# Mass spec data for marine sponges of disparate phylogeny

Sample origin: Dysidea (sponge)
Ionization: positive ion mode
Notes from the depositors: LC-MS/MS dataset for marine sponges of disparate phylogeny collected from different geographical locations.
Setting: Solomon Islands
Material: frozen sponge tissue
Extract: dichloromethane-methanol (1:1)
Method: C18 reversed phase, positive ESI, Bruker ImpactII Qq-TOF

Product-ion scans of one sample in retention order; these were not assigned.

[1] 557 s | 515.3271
515.3275 (100), 500.3045 (6), 486.3160 (2), 485.3130 (14), 484.3095 (37), 470.2895 (7), 469.2859 (23), 457.9423 (6), 390.2320 (3), 310.2408 (3), 242.9744 (11), 206.9978 (5), 179.0031 (7), 143.0260 (3)

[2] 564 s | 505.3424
505.3438 (100), 503.3277 (9), 328.2510 (9), 314.1758 (13), 312.2387 (5), 310.7415 (5), 310.2411 (16), 285.1461 (4), 270.1864 (6), 216.1750 (9), 184.0737 (8), 173.1328 (4), 80.0500 (7)

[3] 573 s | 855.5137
498.3486 (4), 497.3439 (23), 496.3400 (90), 495.2840 (2), 478.3303 (2), 463.2560 (2), 185.0766 (5), 184.0734 (100), 104.1073 (11)

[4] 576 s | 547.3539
547.3540 (100), 545.3483 (12), 544.3474 (19), 529.3442 (8), 394.2217 (13), 393.2175 (50), 287.1619 (15), 286.1503 (17), 285.1464 (94), 187.1228 (9), 184.0735 (64), 125.0000 (7), 104.1073 (9), 86.0971 (5)

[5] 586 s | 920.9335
464.9645 (15), 462.9673 (62), 461.9731 (15), 460.9703 (100), 459.9760 (9), 458.9732 (55), 426.9904 (26), 425.9963 (7), 424.9934 (56), 422.9962 (37), 302.0163 (22), 300.0192 (29), 299.0116 (8), 175.0268 (8)

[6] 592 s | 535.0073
533.3383 (44), 475.9520 (73), 473.9546 (100), 471.9578 (49), 304.2271 (30), 244.9716 (67), 242.9745 (83), 208.9949 (33), 206.9975 (60), 203.9928 (23), 201.9953 (29), 181.0000 (27), 179.0028 (53), 143.0260 (21)

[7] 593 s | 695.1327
464.9648 (9), 462.9674 (72), 461.9734 (16), 460.9703 (100), 458.9731 (48), 426.9907 (21), 424.9937 (41), 422.9964 (26), 304.0138 (9), 302.0164 (50), 300.0193 (60), 271.0167 (10), 175.0269 (14), 141.0659 (15)

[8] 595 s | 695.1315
462.9677 (72), 461.9736 (15), 460.9706 (100), 458.9733 (49), 426.9909 (21), 424.9937 (41), 422.9965 (25), 304.0136 (10), 302.0164 (49), 300.0194 (59), 299.0117 (9), 271.0169 (10), 175.0269 (15), 141.0660 (15)

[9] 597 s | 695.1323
462.9672 (72), 461.9731 (15), 460.9701 (100), 458.9730 (50), 426.9905 (21), 424.9935 (43), 422.9966 (26), 389.0168 (10), 304.0138 (10), 302.0165 (51), 300.0193 (63), 271.0167 (10), 175.0268 (16), 141.0658 (16)

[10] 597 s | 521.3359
521.3379 (71), 446.3057 (4), 426.2349 (2), 288.1652 (17), 287.1620 (100), 286.1499 (5), 285.1465 (27), 185.0768 (3), 184.0734 (59), 173.1325 (4), 137.1322 (4), 124.9997 (4), 99.0449 (3), 86.0972 (4)

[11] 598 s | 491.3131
491.3184 (1), 478.3297 (1), 313.2744 (1), 276.1658 (3), 275.1619 (18), 259.1574 (1), 258.1545 (15), 257.1512 (100), 184.0734 (32), 166.0631 (1), 124.9999 (5), 104.1073 (16), 86.0968 (4)

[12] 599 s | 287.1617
287.1618 (100), 285.1461 (18)
